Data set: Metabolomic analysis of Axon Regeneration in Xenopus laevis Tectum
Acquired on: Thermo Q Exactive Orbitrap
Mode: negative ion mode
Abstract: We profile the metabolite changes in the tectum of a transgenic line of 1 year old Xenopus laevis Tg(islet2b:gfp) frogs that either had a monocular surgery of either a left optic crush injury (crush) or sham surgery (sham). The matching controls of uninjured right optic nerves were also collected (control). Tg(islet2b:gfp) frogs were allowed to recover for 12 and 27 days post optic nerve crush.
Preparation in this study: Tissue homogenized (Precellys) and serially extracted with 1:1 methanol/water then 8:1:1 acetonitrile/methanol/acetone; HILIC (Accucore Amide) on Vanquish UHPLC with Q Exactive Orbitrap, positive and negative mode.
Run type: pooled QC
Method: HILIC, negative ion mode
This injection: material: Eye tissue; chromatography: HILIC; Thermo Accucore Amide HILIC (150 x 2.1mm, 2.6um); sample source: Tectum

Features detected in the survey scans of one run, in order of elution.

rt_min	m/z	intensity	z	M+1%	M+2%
13.22	101.0232	7.8e4	-	-	-
13.24	186.8830	2.4e5	-	-	-
13.24	135.0749	2.3e5	-	-	-
13.24	154.8977	5.7e4	-	-	-
13.25	189.8576	8.1e5	-	-	-
13.25	203.9468	7.5e5	1	5	-
13.25	194.9149	6.7e5	-	-	-
13.25	217.9626	5.0e5	1	6	-
13.25	221.8003	4.0e5	-	-	-
13.25	184.8860	3.7e5	-	-	-
13.25	172.0840	3.3e5	-	-	-
13.25	102.9557	3.3e5	-	-	-
13.25	208.9306	2.4e5	-	-	-
13.25	220.9600	2.2e5	-	-	-
13.25	179.9022	1.1e5	-	-	-
13.25	244.8978	9.3e4	-	-	-
13.25	172.1176	8.7e4	-	-	-
13.25	210.9277	7.5e4	-	-	-
13.25	149.9277	6.2e4	-	-	-
13.25	225.0615	5.4e4	-	-	-
13.25	132.8695	5.4e4	-	-	-
13.27	189.9311	2.9e5	-	-	-
13.27	128.9586	2.1e5	-	-	-
13.27	160.8450	6.3e4	-	-	-
13.29	190.9280	9.6e5	1	4	7
13.29	106.0399	6.6e5	-	-	-
13.29	140.9852	4.5e5	-	-	-
13.29	83.0238	3.2e5	-	-	-
13.29	136.9089	1.9e5	-	-	-
13.29	162.8419	1.1e5	-	-	-
13.29	134.0350	5.3e4	-	-	-
13.31	169.8734	9.4e4	-	-	-
13.31	195.9150	7.7e4	-	-	-
13.32	197.8128	1.1e5	-	-	-
13.34	134.8936	6.6e5	-	-	-
13.34	199.7994	5.7e4	-	-	-
13.36	173.0845	9.5e5	-	-	-
13.36	123.9011	8.4e5	-	-	-
13.36	221.8004	4.7e5	-	-	-
13.36	413.6504	4.7e5	-	-	-
